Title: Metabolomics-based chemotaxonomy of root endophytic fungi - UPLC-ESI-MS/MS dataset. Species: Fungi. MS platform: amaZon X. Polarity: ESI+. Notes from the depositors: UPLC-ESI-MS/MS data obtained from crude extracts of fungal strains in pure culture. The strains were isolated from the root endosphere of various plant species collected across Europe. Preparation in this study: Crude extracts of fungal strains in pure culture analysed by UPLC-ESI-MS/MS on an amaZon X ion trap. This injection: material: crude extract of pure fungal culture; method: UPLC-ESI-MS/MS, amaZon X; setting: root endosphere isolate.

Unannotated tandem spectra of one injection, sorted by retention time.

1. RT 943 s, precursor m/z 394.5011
134.0921/100%
323.2468/45%
268.1121/44%
322.2400/32%
269.1439/24%
267.1609/14%
135.0748/11%
335.2513/11%
336.2256/10%
324.1879/10%

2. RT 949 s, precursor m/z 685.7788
515.3303/100%
513.3561/97%
344.8657/64%
609.4958/62%
489.2721/60%
313.1468/52%
626.6469/41%
365.1308/41%
601.5533/39%
598.3346/32%

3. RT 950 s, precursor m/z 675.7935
541.3135/100%
657.4131/70%
490.5772/48%
639.4882/45%
419.1602/45%
542.2870/40%
563.1600/34%
601.4198/32%
659.4002/29%
321.1743/28%

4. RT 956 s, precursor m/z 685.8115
618.6694/100%
428.9870/93%
647.5209/66%
617.3976/64%
531.4283/50%
513.2095/44%
514.3655/43%
323.0540/35%
625.6469/32%
680.1470/31%

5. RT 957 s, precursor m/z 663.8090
607.3403/100%
551.2928/83%
552.2984/36%
608.2614/29%
495.2775/26%
496.3389/14%
553.3440/6%
497.3231/3%
609.2808/3%
551.9474/2%

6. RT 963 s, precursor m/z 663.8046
607.3503/100%
551.2945/89%
552.3024/40%
608.3267/24%
495.2406/23%
496.2453/14%
553.2682/5%
497.2780/4%
336.2084/3%
609.3824/3%

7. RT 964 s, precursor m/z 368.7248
312.2659/100%
130.1698/99%
313.3828/20%
200.1153/7%
276.0531/6%
326.9593/6%
128.1468/5%
256.1828/5%
254.3030/5%
311.0837/4%

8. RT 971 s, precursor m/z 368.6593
312.3318/100%
324.3389/30%
311.0927/14%
325.3842/10%
227.8247/10%
195.0327/9%
287.0734/8%
187.2295/8%
184.1644/7%
285.1155/7%

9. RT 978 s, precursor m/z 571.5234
235.0858/100%
291.1093/52%
371.1859/25%
337.2676/14%
553.4121/12%
552.4757/11%
292.1186/10%
359.2236/9%
236.1193/9%
372.1737/6%

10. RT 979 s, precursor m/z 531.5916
195.0881/100%
251.0521/64%
349.1710/50%
359.2313/29%
513.4168/25%
337.2646/20%
252.1285/20%
360.1619/15%
515.3530/15%
483.3469/13%

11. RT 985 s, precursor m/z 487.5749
305.1216/100%
469.3815/24%
306.0956/18%
413.1530/18%
360.1858/16%
453.3136/15%
238.9833/14%
352.7742/13%
471.2050/13%
429.2682/13%

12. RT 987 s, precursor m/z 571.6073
371.1701/100%
235.0820/77%
291.1279/38%
553.3470/20%
554.2502/20%
372.1839/18%
513.3722/13%
555.2711/12%
552.3655/12%
292.1140/10%

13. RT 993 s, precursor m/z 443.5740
261.0933/100%
306.7798/32%
308.7621/25%
427.2768/15%
398.1731/14%
401.2090/13%
262.0826/13%
425.0741/11%
317.1977/11%
337.2260/10%

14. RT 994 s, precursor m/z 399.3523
217.0402/100%
327.3179/53%
380.3182/47%
381.3231/36%
343.2553/35%
229.1949/34%
329.3481/33%
382.2195/29%
356.8422/28%
253.0683/28%

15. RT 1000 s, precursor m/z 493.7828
381.2123/100%
382.2620/24%
269.1384/13%
383.2782/3%

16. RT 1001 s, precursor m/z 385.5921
367.2999/100%
368.3147/33%
255.1361/21%
241.1938/18%
187.1858/9%
219.1352/9%
217.0735/9%
227.1190/9%
215.1075/8%
213.1051/7%

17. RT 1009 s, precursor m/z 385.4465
367.2796/100%
217.1390/38%
255.1560/28%
300.3265/25%
273.1785/23%
368.1765/22%
300.0928/21%
365.2679/17%
339.1946/15%
332.8345/15%

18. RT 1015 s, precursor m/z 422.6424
336.2675/100%
337.2370/35%
134.1272/21%
148.1243/15%
322.2404/11%
350.2554/11%
338.2396/6%
351.2375/6%
296.2440/4%
323.2070/4%

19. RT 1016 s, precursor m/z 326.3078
186.1812/100%
187.2364/11%
158.8255/8%
282.1759/6%
111.1281/4%
240.7741/3%
225.1434/3%
299.9592/3%
263.2745/3%
184.1345/3%

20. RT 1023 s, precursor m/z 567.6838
430.7884/100%
500.4802/71%
504.4778/55%
521.4167/55%
549.2938/46%
517.4594/43%
549.5122/39%
362.7894/38%
432.0552/35%
321.2049/34%

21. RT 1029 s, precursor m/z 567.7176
430.8298/100%
549.2885/54%
521.3875/40%
548.4155/24%
327.0855/24%
285.1014/15%
504.2638/14%
523.3562/14%
508.4056/14%
362.7070/14%

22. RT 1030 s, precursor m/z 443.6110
306.7944/100%
261.0620/82%
226.9101/23%
425.2596/19%
308.8326/18%
424.3097/15%
158.9207/13%
374.3086/12%
337.0829/11%
262.1302/11%

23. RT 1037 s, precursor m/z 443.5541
261.1422/100%
306.8059/47%
308.7960/38%
226.9073/21%
306.2820/18%
374.8640/12%
384.2152/11%
399.2941/11%
427.1840/11%
260.7772/9%

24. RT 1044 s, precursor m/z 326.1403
186.1942/100%
158.9295/7%
239.1917/6%
265.1304/4%
232.8252/4%
184.1960/4%
256.7240/4%
280.2406/4%
307.0919/4%
301.8658/3%

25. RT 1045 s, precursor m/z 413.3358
258.9754/100%
244.9943/83%
287.0468/71%
301.1155/55%
217.0478/46%
393.2263/42%
396.2647/41%
341.2019/40%
315.0847/30%
395.3741/28%

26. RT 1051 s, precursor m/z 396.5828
340.3690/100%
130.1547/61%
341.3891/30%
284.2924/13%
131.1321/10%
349.1754/6%
327.1468/4%
342.3206/4%
378.2721/4%
200.0764/4%

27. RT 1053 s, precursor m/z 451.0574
322.2084/100%
239.0827/91%
190.1381/90%
134.0877/80%
311.0836/57%
378.2415/53%
306.1539/49%
399.3697/45%
323.3743/37%
435.2895/37%

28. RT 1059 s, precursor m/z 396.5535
340.3363/100%
311.1720/99%
377.3041/69%
350.1286/52%
341.3136/43%
378.1691/35%
324.2109/34%
349.2556/33%
293.1507/31%
326.7137/25%

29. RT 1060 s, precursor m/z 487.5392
305.1277/100%
413.1825/40%
345.1797/19%
469.3405/18%
420.6624/14%
339.1808/13%
337.0954/13%
415.1760/12%
205.0501/12%
351.2305/11%

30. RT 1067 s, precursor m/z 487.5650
305.0828/100%
413.1656/83%
415.1668/49%
477.7179/32%
337.1166/26%
177.0880/25%
359.1342/25%
414.2217/25%
221.0500/25%
340.7694/19%

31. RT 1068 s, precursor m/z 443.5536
306.8220/100%
261.0827/49%
308.8271/37%
226.8791/26%
374.8090/20%
337.1017/19%
339.2174/13%
426.3929/13%
420.8183/12%
302.0620/11%

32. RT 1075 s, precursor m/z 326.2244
186.2054/100%
232.9628/22%
301.7926/14%
323.8928/9%
265.2039/8%
302.3326/8%
307.3564/7%
322.8022/7%
269.0654/7%
153.1163/6%

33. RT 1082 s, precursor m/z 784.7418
413.1777/100%
737.5415/65%
487.2148/61%
739.4495/31%
761.2330/28%
503.3034/28%
342.9781/26%
762.1185/25%
599.5190/23%
774.4332/23%

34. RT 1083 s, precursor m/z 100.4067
100.5014/100%

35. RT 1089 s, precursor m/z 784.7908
487.1080/100%
773.5029/84%
776.0536/69%
413.1542/66%
502.4218/65%
761.7428/55%
737.5737/51%
743.9099/51%
740.8638/46%
766.0861/45%

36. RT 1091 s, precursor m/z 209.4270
191.0226/100%
193.0076/32%
134.9416/29%
163.0446/22%
133.0705/18%
165.0070/18%
177.0239/18%
193.9740/17%
105.0675/16%
123.0746/14%

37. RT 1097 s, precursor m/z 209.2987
190.9869/100%
163.1038/29%
123.1381/28%
192.9421/24%
176.9980/21%
133.0146/20%
148.9674/18%
135.0536/17%
158.9961/14%
165.1398/14%

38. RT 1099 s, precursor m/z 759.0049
503.0247/100%
711.3936/54%
738.3365/46%
741.6038/44%
429.0464/42%
739.4506/36%
747.1165/29%
669.1478/28%
730.4253/28%
740.9940/27%

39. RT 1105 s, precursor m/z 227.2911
183.0316/100%
201.8797/24%
209.0683/10%
151.0485/5%
200.9271/5%
202.9054/4%
181.0075/3%
141.0219/2%
205.0577/2%

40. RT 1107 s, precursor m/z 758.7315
729.0348/100%
659.5081/78%
733.9040/78%
739.5795/75%
727.6722/74%
712.7947/73%
502.3842/70%
712.5351/69%
714.7350/68%
502.9522/65%

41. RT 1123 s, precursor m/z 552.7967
361.8865/100%
493.7330/23%
362.9085/19%
523.2416/17%
492.3834/15%
359.8196/15%
491.9285/15%
506.9855/12%
491.0432/12%
491.4636/12%

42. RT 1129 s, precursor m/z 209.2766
191.0325/100%
135.0648/45%
192.9782/33%
163.0215/30%
123.1226/21%
105.0387/15%
176.9977/15%
206.9772/14%
165.0932/14%
149.0644/13%

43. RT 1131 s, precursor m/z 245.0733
172.9513/100%
217.0640/16%
120.0289/13%
170.9651/10%
200.9304/6%
215.0392/5%
219.9346/4%
186.1782/4%
201.9287/3%
102.9787/3%

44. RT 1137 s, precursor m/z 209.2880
191.0031/100%
192.9639/78%
163.0552/31%
123.0241/27%
167.0554/24%
176.9738/21%
135.0278/20%
190.0043/18%
149.0639/16%
165.0369/15%

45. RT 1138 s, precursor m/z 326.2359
292.9122/100%
253.9888/93%
280.9516/80%
265.9784/76%
293.9116/74%
311.9373/69%
279.9613/64%
296.9894/63%
308.9539/53%
283.9307/49%

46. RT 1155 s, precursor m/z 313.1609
257.1588/100%
109.1064/82%
135.1164/62%
295.1256/39%
123.0660/38%
201.2121/36%
111.1201/35%
282.3348/34%
294.2174/33%
137.1332/33%

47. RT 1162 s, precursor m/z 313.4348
293.3057/100%
239.2263/86%
298.0219/80%
145.0987/57%
295.9258/57%
270.3044/54%
283.8415/53%
153.0219/44%
187.2246/44%
237.1872/43%
